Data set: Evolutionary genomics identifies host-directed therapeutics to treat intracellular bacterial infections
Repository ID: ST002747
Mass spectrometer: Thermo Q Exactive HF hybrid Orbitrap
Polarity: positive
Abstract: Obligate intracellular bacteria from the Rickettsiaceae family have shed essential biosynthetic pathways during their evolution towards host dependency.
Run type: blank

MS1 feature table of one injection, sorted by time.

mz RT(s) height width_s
351.215 33 2.4e5 9
534.364 33 2.4e5 6
509.236 33 2.2e5 6
253.180 33 2.1e5 5
421.220 33 2.1e5 8
473.292 33 2.0e5 3
541.299 33 1.8e5 12
299.110 33 5.4e5 3
265.201 33 5.0e5 2
374.290 33 4.6e5 5
277.128 33 3.5e5 2
492.298 33 3.1e5 4
227.201 33 3.0e5 5
410.311 33 2.9e5 3
414.285 33 2.8e5 13
382.259 33 2.8e5 3
522.363 33 2.6e5 6
332.207 33 2.4e5 3
487.307 33 2.3e5 6
493.241 33 2.2e5 7
544.312 33 2.2e5 6
246.243 33 5.0e5 3
428.301 33 3.6e5 9
354.249 33 3.5e5 3
465.227 33 3.2e5 3
423.237 33 3.0e5 12
492.353 33 2.9e5 9
530.332 33 2.7e5 9
569.294 33 2.7e5 5
590.354 33 2.6e5 9
465.247 33 2.5e5 10
401.157 33 2.4e5 3
506.369 33 1.5e5 10
395.242 33 1.5e5 8
604.369 33 1.5e5 7
456.332 33 1.4e5 13
490.337 34 5.3e5 14
502.337 34 4.8e5 14
472.291 34 4.7e5 9
400.269 34 4.3e5 9
